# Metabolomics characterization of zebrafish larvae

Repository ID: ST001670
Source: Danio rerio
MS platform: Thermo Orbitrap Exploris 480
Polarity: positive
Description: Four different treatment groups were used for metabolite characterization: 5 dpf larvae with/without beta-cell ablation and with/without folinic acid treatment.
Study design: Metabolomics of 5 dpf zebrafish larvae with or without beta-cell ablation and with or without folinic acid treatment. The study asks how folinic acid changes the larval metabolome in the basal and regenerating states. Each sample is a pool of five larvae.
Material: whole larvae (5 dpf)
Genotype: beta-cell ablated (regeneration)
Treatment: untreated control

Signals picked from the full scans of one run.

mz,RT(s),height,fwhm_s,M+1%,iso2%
462.174,121,1.5e5,8,38,-
377.219,121,8.7e4,9,-,-
379.235,121,8.0e4,10,-,-
428.210,123,3.1e5,6,18,-
316.121,123,2.1e5,7,15,-
256.090,123,1.0e5,6,-,-
328.122,123,7.9e4,6,-,-
362.236,123,5.7e5,8,-,-
278.142,123,5.0e5,7,14,-
378.231,123,4.2e5,9,-,-
376.216,123,4.1e5,8,-,-
380.247,123,3.9e5,6,24,-
318.137,123,2.5e5,6,17,-
424.215,123,1.5e5,12,24,-
314.106,123,1.4e5,5,-,-
635.206,123,1.4e5,4,-,-
342.173,123,1.3e5,6,-,-
290.142,123,1.3e5,7,-,-
232.027,123,9.6e4,6,-,-
360.183,123,8.9e4,24,-,-
374.236,123,8.0e4,17,-,-
249.000,124,6.5e5,6,7,8
466.176,124,3.4e5,5,22,-
449.149,124,2.6e5,5,23,-
274.011,124,2.4e5,6,-,-
169.043,124,2.2e5,5,-,-
233.190,124,1.8e5,6,-,-
330.246,124,1.6e5,6,-,-
266.027,124,1.3e5,6,-,-
259.169,124,1.2e5,6,-,-
503.050,124,1.0e5,4,-,-
398.199,124,1.0e5,10,-,-
436.379,125,7.4e5,6,30,5
348.184,125,3.9e5,11,21,-
354.174,125,3.3e5,6,21,-
388.143,125,2.9e5,6,21,-
304.121,125,2.0e5,6,16,-
274.111,125,1.2e5,6,-,-
548.160,125,9.6e4,5,-,-
418.189,125,8.6e4,5,-,-
393.170,125,8.5e4,6,-,-
414.195,125,7.9e4,10,-,-
276.126,125,6.9e5,6,15,5
346.168,125,4.6e5,7,17,-
280.158,125,4.1e5,7,14,12
402.158,125,3.4e5,6,18,-
374.200,125,3.3e5,8,20,-
383.331,125,3.0e5,6,29,-
376.143,125,2.9e5,6,17,-
470.257,125,2.2e5,8,26,-
374.127,125,1.5e5,6,-,-
816.601,125,9.8e4,8,42,-
290.069,125,9.7e4,5,-,-
446.180,125,8.9e4,8,-,-
278.151,125,8.3e4,5,-,-
493.259,125,7.9e4,7,-,-
277.143,125,7.8e4,6,-,-
348.220,126,4.9e5,8,19,6
444.242,126,3.3e5,8,21,-
548.325,126,3.2e5,10,33,-
362.200,126,2.6e5,9,16,-
266.142,126,2.0e5,6,-,-
253.086,126,1.9e5,5,26,-
372.184,126,1.8e5,12,23,-
415.321,126,1.5e5,6,26,-
466.120,126,1.4e5,6,22,-
442.226,126,1.3e5,10,22,-
219.174,126,1.3e5,6,-,-
468.191,126,1.3e5,6,-,-
225.091,126,1.0e5,4,-,-
451.165,127,5.2e5,6,25,-
366.231,127,3.0e5,7,-,-
264.126,127,2.9e5,7,12,-
334.169,127,2.7e5,6,22,-
476.231,127,2.3e5,7,24,-
430.262,127,2.2e5,6,21,-
124.087,128,4.2e5,3,-,-
422.257,128,8.0e4,10,-,-
322.168,129,4.3e5,7,16,-
352.215,129,3.8e5,8,19,-
330.137,129,3.2e5,7,13,-
392.186,129,2.4e5,8,29,-
252.126,129,2.3e5,5,-,-
353.269,129,1.2e5,8,-,-
364.179,129,8.4e4,8,-,-
320.153,130,6.3e5,5,14,-
284.122,130,4.1e5,9,-,-
250.111,130,3.5e5,8,-,-
312.217,130,2.5e5,6,19,-
370.145,130,1.3e5,6,-,-
253.122,130,1.2e5,4,-,-
416.138,130,9.0e4,5,-,-
299.258,130,9.0e4,6,-,-
352.134,130,8.8e4,5,-,-
592.398,130,8.1e4,4,-,-
430.380,130,7.2e5,6,33,6
359.164,130,7.1e5,6,28,-
429.373,130,4.2e5,6,-,-
260.168,130,3.3e5,7,18,-
341.154,130,2.6e5,6,-,-
